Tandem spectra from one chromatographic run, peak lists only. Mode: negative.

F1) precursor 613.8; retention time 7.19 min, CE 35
m/z;RelativeIntensity (%)
327.3;37.9
468.0;21.1
478.6;23.7
523.8;15.2
552.7;27.8
554.9;28.7
563.9;10.8
567.5;43.2
568.8;15.2
569.5;77.3
572.2;93.0
595.6;37.1
596.3;100.0
604.8;77.1
605.4;72.9

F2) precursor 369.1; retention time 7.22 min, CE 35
m/z;RelativeIntensity (%)
323.1;100.0

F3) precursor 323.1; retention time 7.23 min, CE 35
m/z;RelativeIntensity (%)
97.0;8.4
101.0;21.4
112.9;22.6
119.0;5.9
124.9;15.5
130.8;11.5
143.1;40.7
145.2;4.1
154.8;2.9
159.0;3.3
161.0;92.1
179.0;17.0
203.1;20.6
210.9;3.0
215.1;3.1
221.2;24.3
233.1;93.5
235.3;3.4
245.0;7.9
251.1;4.0
263.2;5.0
273.1;3.5
275.3;11.2
277.2;32.7
278.8;8.0
293.3;17.4
302.8;6.2
305.2;100.0

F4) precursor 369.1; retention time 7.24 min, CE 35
m/z;RelativeIntensity (%)
323.3;14.6
324.2;100.0

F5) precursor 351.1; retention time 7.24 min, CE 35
m/z;RelativeIntensity (%)
179.0;7.2
260.9;13.1
262.9;2.4
305.1;100.0
306.8;19.9
309.5;2.8
321.1;3.0
323.0;3.9
332.9;3.4

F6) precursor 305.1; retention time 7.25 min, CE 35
m/z;RelativeIntensity (%)
100.9;19.1
115.1;13.7
119.0;33.3
124.9;31.2
130.9;17.2
135.0;12.8
142.4;8.8
143.1;31.8
160.9;57.4
167.0;37.5
171.0;11.6
172.7;11.2
175.1;49.6
176.9;12.7
179.1;21.0
203.1;13.2
209.0;10.5
213.0;21.2
215.0;43.9
227.0;12.1
231.1;18.8
233.1;39.0
237.0;10.5
245.1;13.6
259.0;100.0
260.8;56.9
275.1;26.0
287.0;65.7

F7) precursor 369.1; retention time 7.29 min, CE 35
m/z;RelativeIntensity (%)
323.2;16.2
324.2;100.0

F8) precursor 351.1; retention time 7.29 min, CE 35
m/z;RelativeIntensity (%)
179.1;3.2
261.0;15.7
263.0;2.8
275.2;2.0
305.1;100.0
305.9;3.9
306.9;6.8
323.2;8.3

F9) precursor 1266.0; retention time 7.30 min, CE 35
m/z;RelativeIntensity (%)
1006.0;78.5
1105.9;100.0
1155.0;9.4

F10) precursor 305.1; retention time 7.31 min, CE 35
m/z;RelativeIntensity (%)
93.2;2.8
96.9;17.4
101.0;14.9
109.1;5.5
113.1;27.1
123.2;3.4
126.9;6.5
136.5;12.2
142.9;74.7
146.5;7.9
154.9;3.4
157.2;5.5
159.0;10.3
160.9;9.4
171.2;3.7
175.0;32.8
181.1;7.4
197.1;13.4
204.0;8.5
213.1;4.5
215.0;11.7
219.0;6.6
247.1;13.9
259.2;100.0
259.9;10.0
261.0;82.6
276.8;7.3
287.1;56.2

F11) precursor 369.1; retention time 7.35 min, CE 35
m/z;RelativeIntensity (%)
323.0;4.7
324.1;100.0

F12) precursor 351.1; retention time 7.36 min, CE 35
m/z;RelativeIntensity (%)
143.0;3.2
216.6;2.1
260.8;7.7
304.5;4.6
305.1;100.0
306.8;5.6
323.2;5.4

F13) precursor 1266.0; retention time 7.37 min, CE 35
m/z;RelativeIntensity (%)
1006.1;36.8
1106.1;100.0

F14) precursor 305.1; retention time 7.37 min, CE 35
m/z;RelativeIntensity (%)
97.0;19.2
114.9;23.0
125.1;40.9
127.0;15.2
141.0;29.1
143.0;90.1
161.1;47.7
165.0;10.1
167.0;22.8
175.1;14.6
175.9;12.0
179.1;25.6
181.1;10.1
185.1;12.0
187.1;29.1
197.1;22.4
207.1;13.8
214.9;72.4
220.9;10.8
232.9;17.6
245.2;17.7
257.5;15.9
259.0;82.3
261.0;97.4
262.0;41.1
275.2;82.8
287.1;100.0
299.3;15.8

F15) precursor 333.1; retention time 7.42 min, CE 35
m/z;RelativeIntensity (%)
125.1;3.0
129.1;2.9
143.2;4.0
161.1;2.4
170.7;2.5
269.3;2.1
287.1;100.0
289.0;13.6
304.9;5.7
315.0;13.1

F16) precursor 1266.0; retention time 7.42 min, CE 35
m/z;RelativeIntensity (%)
906.1;20.4
1105.9;100.0
1176.6;36.8

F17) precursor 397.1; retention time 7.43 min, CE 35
m/z;RelativeIntensity (%)
161.2;4.4
233.1;3.5
235.4;2.7
255.0;11.2
301.1;5.6
323.1;88.7
336.8;3.7
351.1;100.0
353.3;9.3
369.0;7.8
374.5;4.7
379.2;5.8

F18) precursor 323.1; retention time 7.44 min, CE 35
m/z;RelativeIntensity (%)
102.0;19.3
111.8;10.0
113.8;22.4
124.9;15.9
133.3;13.8
139.9;12.2
143.1;30.3
144.1;19.9
149.9;10.7
161.0;28.3
161.9;30.5
171.7;27.5
204.2;30.5
205.8;8.8
216.1;10.2
222.1;21.0
233.2;38.8
234.0;94.2
235.2;27.9
244.1;12.2
246.3;8.0
262.0;60.0
264.2;9.5
278.0;36.6
280.0;100.0
280.9;57.7
289.0;7.9
306.0;13.1

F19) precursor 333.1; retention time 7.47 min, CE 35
m/z;RelativeIntensity (%)
124.9;2.8
142.9;3.1
152.9;2.5
160.9;3.6
174.8;2.8
203.2;6.5
232.5;9.5
287.1;100.0
288.8;6.9
306.0;5.7
314.9;12.2

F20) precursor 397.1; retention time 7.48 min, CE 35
m/z;RelativeIntensity (%)
322.6;6.6
323.2;86.2
338.9;2.6
351.0;100.0
351.6;3.3
352.8;7.5
368.9;10.0
378.8;5.5

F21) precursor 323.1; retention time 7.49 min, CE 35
m/z;RelativeIntensity (%)
97.0;5.4
113.9;37.2
115.7;3.0
144.1;14.9
156.1;7.0
160.9;6.1
162.0;48.0
178.9;3.0
185.9;4.4
188.9;7.5
199.8;6.3
205.9;3.4
212.1;20.7
224.4;4.0
233.0;8.2
233.9;60.5
236.1;21.2
249.7;6.2
251.9;12.0
262.1;27.1
262.9;2.7
278.1;40.2
280.0;100.0
281.4;8.2
289.0;20.1
306.0;67.8

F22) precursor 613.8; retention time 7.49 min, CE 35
m/z;RelativeIntensity (%)
325.1;37.8
385.8;17.9
467.6;17.8
536.3;11.6
537.8;9.9
541.0;38.4
555.8;10.7
558.1;18.0
567.7;100.0
574.8;6.5
596.1;21.3
613.7;21.5

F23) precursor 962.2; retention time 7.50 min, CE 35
m/z;RelativeIntensity (%)
403.7;41.1
815.7;64.3
920.8;100.0

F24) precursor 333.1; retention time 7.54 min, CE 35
m/z;RelativeIntensity (%)
159.0;3.8
209.1;4.0
220.9;4.8
227.0;3.4
271.0;2.1
287.0;100.0
289.1;6.9
314.9;7.0
324.6;2.8
333.1;3.7

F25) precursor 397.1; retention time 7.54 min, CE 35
m/z;RelativeIntensity (%)
112.9;2.5
312.9;6.5
323.2;100.0
351.1;56.7
352.8;4.3
373.3;4.7
378.6;6.4
387.3;2.1

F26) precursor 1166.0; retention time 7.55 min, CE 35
m/z;RelativeIntensity (%)
1005.9;100.0

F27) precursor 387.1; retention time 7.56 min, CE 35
m/z;RelativeIntensity (%)
221.0;2.9
262.9;7.4
295.1;3.5
315.3;3.3
341.1;100.0
378.2;2.0

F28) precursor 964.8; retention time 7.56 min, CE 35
m/z;RelativeIntensity (%)
800.2;100.0
833.1;92.8
880.3;77.1
918.6;27.9

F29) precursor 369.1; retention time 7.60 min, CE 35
m/z;RelativeIntensity (%)
323.1;100.0

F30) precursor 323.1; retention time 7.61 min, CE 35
m/z;RelativeIntensity (%)
101.0;21.5
112.9;29.4
114.9;2.4
118.9;4.3
125.0;4.5
131.0;2.3
142.9;18.2
145.1;2.7
154.9;2.6
158.9;3.1
161.0;75.4
167.0;8.7
177.1;2.6
179.0;20.7
181.1;3.1
203.1;3.8
221.0;20.3
233.1;100.0
235.1;4.9
251.2;12.9
263.2;2.4
275.2;5.8
277.2;30.6
279.0;6.0
293.0;3.6
295.3;2.7
305.1;33.1
322.9;2.6

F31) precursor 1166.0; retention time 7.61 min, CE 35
m/z;RelativeIntensity (%)
703.8;9.1
787.6;7.0
906.2;16.6
1006.1;100.0
1142.9;7.9

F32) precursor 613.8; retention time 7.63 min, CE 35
m/z;RelativeIntensity (%)
306.3;21.6
541.7;24.7
549.7;37.6
567.2;96.6
568.1;97.5
569.8;95.4
590.8;25.0
594.7;98.4
596.1;100.0

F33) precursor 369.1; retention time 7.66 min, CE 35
m/z;RelativeIntensity (%)
323.1;100.0

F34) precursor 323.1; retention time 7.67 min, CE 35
m/z;RelativeIntensity (%)
101.0;20.1
112.9;33.6
119.0;6.7
125.1;17.3
129.0;4.9
130.8;5.3
142.9;33.1
154.8;3.6
158.9;3.5
160.9;100.0
163.1;4.1
167.0;5.8
179.0;24.8
203.1;13.6
210.9;7.0
215.0;4.3
221.1;19.5
231.0;6.7
233.1;85.7
233.7;2.5
235.0;9.6
263.2;6.5
275.1;6.2
277.1;18.2
278.7;7.0
281.9;3.3
293.2;5.0
305.2;67.7

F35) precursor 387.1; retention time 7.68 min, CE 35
m/z;RelativeIntensity (%)
211.0;3.2
262.7;2.7
341.1;100.0
341.9;3.1
343.0;5.6
368.9;14.7
378.9;4.0
380.4;3.3

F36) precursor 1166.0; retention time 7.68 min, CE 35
m/z;RelativeIntensity (%)
905.9;32.1
1006.1;100.0
1146.0;7.5

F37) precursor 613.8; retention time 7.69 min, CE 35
m/z;RelativeIntensity (%)
499.9;10.1
523.9;52.8
525.5;4.6
529.9;26.3
535.0;15.0
562.4;8.9
568.0;5.8
581.3;100.0
590.8;38.8
594.7;18.7

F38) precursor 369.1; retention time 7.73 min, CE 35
m/z;RelativeIntensity (%)
323.1;100.0

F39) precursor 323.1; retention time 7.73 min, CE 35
m/z;RelativeIntensity (%)
94.8;2.7
98.9;3.2
100.8;14.8
112.9;27.5
115.1;5.5
118.9;6.5
131.0;11.7
136.9;6.3
139.0;3.0
143.0;37.8
161.0;100.0
167.0;13.4
179.1;24.5
181.1;2.7
197.1;2.8
203.0;23.1
211.0;3.4
221.0;18.8
226.9;3.3
233.0;91.4
251.1;10.9
262.7;10.7
277.1;42.5
279.2;3.7
287.1;3.7
300.4;3.0
305.1;48.0
306.0;3.9

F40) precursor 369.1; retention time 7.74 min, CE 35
m/z;RelativeIntensity (%)
324.0;100.0

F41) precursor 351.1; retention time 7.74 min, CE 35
m/z;RelativeIntensity (%)
143.1;3.2
185.0;2.3
232.7;2.7
245.2;2.7
261.0;8.1
262.8;4.4
274.8;2.2
305.1;100.0
306.9;12.6
323.3;2.9
335.6;4.3

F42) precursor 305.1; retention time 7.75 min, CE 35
m/z;RelativeIntensity (%)
96.9;8.0
113.0;4.8
118.8;17.8
122.8;8.6
125.0;18.9
127.3;10.1
142.9;91.7
151.2;7.6
159.0;9.0
161.1;19.5
162.7;5.3
166.7;7.8
175.0;28.7
178.9;14.2
183.1;4.7
185.0;12.5
187.0;15.1
215.1;18.1
232.7;8.1
234.2;4.2
239.1;6.9
245.3;9.3
247.6;20.1
258.9;100.0
260.9;81.1
267.3;8.1
275.0;19.1
287.2;32.9

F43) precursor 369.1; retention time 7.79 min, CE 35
m/z;RelativeIntensity (%)
324.1;100.0

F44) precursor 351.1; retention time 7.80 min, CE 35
m/z;RelativeIntensity (%)
161.1;3.8
179.0;3.5
259.3;3.1
261.0;6.8
262.8;2.4
277.0;4.4
278.5;2.5
287.3;3.1
305.0;100.0
323.0;6.6
333.0;3.8

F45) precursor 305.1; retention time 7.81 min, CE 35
m/z;RelativeIntensity (%)
96.8;8.2
113.0;11.8
118.9;6.0
120.9;5.8
124.9;27.8
139.0;6.4
143.1;40.0
145.0;4.5
151.0;4.0
155.1;4.8
161.0;31.3
175.1;13.6
185.0;14.9
186.6;7.4
190.9;4.0
205.1;3.7
207.2;4.2
208.9;10.8
215.0;6.5
233.1;7.7
245.0;25.0
259.1;100.0
261.0;47.3
262.8;7.3
269.1;13.3
275.3;5.1
285.0;5.0
287.0;49.0

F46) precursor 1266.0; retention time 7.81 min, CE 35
m/z;RelativeIntensity (%)
1106.0;100.0

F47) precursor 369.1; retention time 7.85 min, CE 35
m/z;RelativeIntensity (%)
323.2;12.8
324.2;100.0

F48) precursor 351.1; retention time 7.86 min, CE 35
m/z;RelativeIntensity (%)
125.0;2.0
261.1;6.0
305.1;100.0
307.3;2.0
323.0;5.4
332.9;2.0

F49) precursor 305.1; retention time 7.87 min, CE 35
m/z;RelativeIntensity (%)
96.9;7.1
101.1;6.4
113.0;28.8
119.0;5.9
125.1;12.6
127.0;5.9
143.1;25.2
145.0;3.6
151.1;3.4
161.1;17.7
173.1;4.0
175.0;15.4
187.2;5.0
197.0;5.3
209.1;8.0
213.0;4.4
215.1;22.2
227.0;7.0
231.3;4.3
244.9;3.3
259.0;100.0
260.9;19.9
263.1;3.6
275.1;22.4
277.1;17.3
286.5;5.3
287.3;38.1
288.2;4.7

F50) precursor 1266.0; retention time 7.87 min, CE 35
m/z;RelativeIntensity (%)
906.2;24.5
1006.3;20.4
1106.0;100.0
1169.2;41.9

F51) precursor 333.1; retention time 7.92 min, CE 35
m/z;RelativeIntensity (%)
125.0;6.8
159.1;2.1
215.8;4.5
255.1;2.3
273.0;4.9
274.2;4.9
274.9;22.5
287.1;100.0
288.9;16.8
296.9;6.3
303.2;6.4
305.3;6.1
314.8;17.3
332.8;6.8

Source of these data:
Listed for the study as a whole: food metagenome, blank sample
Instrument: LTQ-FT (Thermo Fisher Scientific)
Sample: organism: food metagenome; food: Honey
Dataset: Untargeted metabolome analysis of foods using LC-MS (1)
